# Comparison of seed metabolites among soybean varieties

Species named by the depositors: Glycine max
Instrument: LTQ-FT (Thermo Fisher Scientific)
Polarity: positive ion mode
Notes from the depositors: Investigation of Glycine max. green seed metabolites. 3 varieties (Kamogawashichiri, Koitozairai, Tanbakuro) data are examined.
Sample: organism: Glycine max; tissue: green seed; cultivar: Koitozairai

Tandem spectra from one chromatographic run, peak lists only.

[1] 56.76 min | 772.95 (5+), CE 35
753.51: 7, 905.49: 4, 929.87: 19, 937.88: 4, 941.87: 100

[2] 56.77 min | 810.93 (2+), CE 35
666.09: 14, 680.08: 50, 681.10: 16, 722.63: 16, 736.67: 100, 737.56: 15, 788.08: 15, 793.60: 10, 1164.57: 18, 1165.63: 12

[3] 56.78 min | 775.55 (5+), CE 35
927.20: 18, 930.41: 11, 936.90: 48, 937.72: 30, 941.65: 18, 942.27: 25, 944.69: 68, 945.41: 100, 951.97: 31, 952.92: 7

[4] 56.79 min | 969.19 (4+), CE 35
912.12: 39, 923.07: 99, 923.95: 41, 945.31: 39, 951.86: 56, 1191.81: 36, 1192.67: 33, 1201.29: 100, 1202.09: 95, 1260.19: 52

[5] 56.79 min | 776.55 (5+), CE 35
926.78: 4, 927.47: 9, 937.27: 39, 940.50: 4, 941.44: 8, 945.15: 100, 951.86: 21, 952.66: 8

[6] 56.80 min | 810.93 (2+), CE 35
666.22: 13, 680.08: 56, 681.10: 13, 722.40: 10, 736.67: 100, 737.52: 10, 787.91: 9, 1164.57: 16, 1165.65: 10, 1221.64: 11

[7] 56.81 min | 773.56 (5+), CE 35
753.30: 4, 905.03: 5, 929.53: 11, 930.20: 11, 934.61: 5, 937.26: 5, 938.16: 6, 941.24: 13, 941.94: 100

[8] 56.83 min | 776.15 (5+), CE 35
750.17: 5, 927.27: 11, 936.95: 31, 937.98: 8, 940.70: 7, 941.57: 7, 942.57: 11, 944.53: 17, 945.28: 100, 952.37: 21

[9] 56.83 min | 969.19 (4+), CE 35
923.12: 46, 923.90: 37, 937.81: 30, 1139.54: 40, 1187.11: 27, 1191.41: 23, 1192.42: 40, 1201.24: 100, 1202.04: 68, 1259.31: 34

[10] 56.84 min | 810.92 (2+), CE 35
665.91: 10, 666.58: 11, 680.11: 61, 681.13: 15, 722.65: 15, 736.65: 100, 737.61: 19, 787.90: 14, 1164.66: 19, 1165.59: 11

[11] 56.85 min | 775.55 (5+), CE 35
927.62: 19, 930.00: 23, 936.74: 50, 937.53: 26, 941.04: 19, 941.93: 87, 942.88: 17, 944.65: 51, 945.25: 100, 952.07: 43

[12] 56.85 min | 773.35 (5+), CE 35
753.68: 17, 904.77: 10, 916.50: 4, 923.96: 6, 929.67: 20, 930.54: 8, 934.55: 6, 938.06: 7, 941.38: 64, 942.01: 100

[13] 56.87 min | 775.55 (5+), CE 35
927.35: 15, 930.31: 12, 936.80: 25, 937.48: 31, 941.95: 20, 942.66: 16, 944.88: 100, 945.65: 61, 951.72: 20, 952.46: 16

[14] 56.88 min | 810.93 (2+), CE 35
666.12: 29, 680.09: 91, 681.02: 23, 722.69: 27, 736.39: 100, 737.10: 94, 787.83: 17, 1065.55: 17, 1164.58: 33, 1165.69: 23

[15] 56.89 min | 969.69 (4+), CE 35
916.16: 32, 923.15: 63, 937.79: 23, 939.84: 24, 945.91: 23, 952.00: 20, 1155.50: 20, 1192.05: 53, 1201.25: 100, 1202.39: 23

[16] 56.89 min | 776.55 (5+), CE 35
749.92: 6, 927.30: 24, 937.10: 52, 941.21: 14, 942.03: 8, 943.06: 7, 944.80: 100, 945.59: 74, 951.74: 27, 952.42: 19

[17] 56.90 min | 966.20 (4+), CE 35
919.80: 100, 941.28: 90, 942.24: 40, 950.65: 45, 1154.07: 42, 1207.51: 32, 1215.80: 79, 1216.48: 83, 1255.12: 81, 1256.07: 60

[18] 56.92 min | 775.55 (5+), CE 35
927.09: 8, 928.08: 5, 930.21: 7, 936.79: 23, 937.54: 17, 941.22: 11, 942.21: 15, 945.13: 100, 951.80: 21, 952.64: 9

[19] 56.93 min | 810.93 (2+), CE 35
666.15: 24, 679.87: 68, 680.59: 60, 722.42: 15, 736.48: 100, 737.13: 83, 788.60: 25, 1065.58: 16, 1164.62: 26, 1165.60: 23

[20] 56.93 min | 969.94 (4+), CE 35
918.52: 43, 923.04: 66, 923.85: 42, 937.86: 28, 940.93: 32, 944.77: 30, 1192.48: 40, 1201.34: 100, 1202.25: 63, 1259.94: 50

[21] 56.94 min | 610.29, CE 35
195.18: 15, 236.17: 10, 365.23: 13, 368.29: 13, 397.25: 94, 398.33: 25, 436.17: 10, 448.31: 100, 449.28: 25, 577.35: 22

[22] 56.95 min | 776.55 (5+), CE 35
927.21: 18, 936.99: 48, 937.76: 14, 938.51: 7, 941.39: 11, 943.04: 7, 944.74: 74, 945.50: 100, 951.97: 33, 952.63: 10

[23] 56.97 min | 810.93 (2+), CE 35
665.87: 8, 680.10: 57, 681.12: 10, 722.42: 9, 736.62: 100, 737.56: 21, 788.58: 10, 1065.59: 8, 1164.59: 18, 1165.56: 11

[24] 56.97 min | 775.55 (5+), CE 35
927.02: 13, 927.94: 7, 936.98: 34, 937.81: 14, 940.51: 7, 941.46: 13, 942.54: 33, 945.03: 100, 945.92: 14, 951.93: 27

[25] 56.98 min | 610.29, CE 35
195.20: 14, 365.26: 11, 368.32: 10, 397.22: 97, 398.28: 24, 436.27: 13, 448.29: 100, 449.36: 20, 577.28: 19, 578.30: 7

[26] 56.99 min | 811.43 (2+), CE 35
666.17: 28, 680.11: 88, 680.96: 18, 722.68: 18, 736.38: 92, 737.09: 100, 788.08: 27, 793.61: 17, 1164.54: 28, 1221.60: 15

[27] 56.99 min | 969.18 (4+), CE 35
918.75: 26, 922.96: 61, 923.64: 42, 941.19: 24, 945.16: 46, 1139.05: 23, 1192.19: 75, 1201.43: 100, 1202.23: 37, 1254.29: 27

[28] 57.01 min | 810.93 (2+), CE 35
666.14: 29, 680.09: 100, 681.00: 15, 722.41: 15, 723.07: 19, 736.39: 98, 737.09: 99, 788.18: 29, 1164.67: 33, 1165.59: 22

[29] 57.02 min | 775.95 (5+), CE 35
927.04: 16, 930.36: 17, 937.01: 55, 937.85: 16, 941.74: 26, 942.47: 35, 944.66: 73, 945.38: 100, 951.94: 31, 952.73: 13

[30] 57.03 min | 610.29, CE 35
195.11: 13, 236.32: 8, 365.26: 11, 368.29: 9, 397.19: 100, 398.23: 27, 436.27: 14, 448.29: 95, 449.40: 25, 577.32: 23

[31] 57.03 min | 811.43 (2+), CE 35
666.28: 23, 680.07: 57, 680.92: 12, 722.68: 17, 736.63: 100, 737.63: 23, 788.18: 19, 1164.61: 18, 1165.61: 12, 1221.61: 10

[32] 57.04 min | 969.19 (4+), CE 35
923.14: 100, 925.92: 29, 940.44: 33, 942.77: 33, 944.98: 39, 1139.56: 39, 1191.78: 27, 1201.34: 93, 1202.07: 41, 1259.58: 55
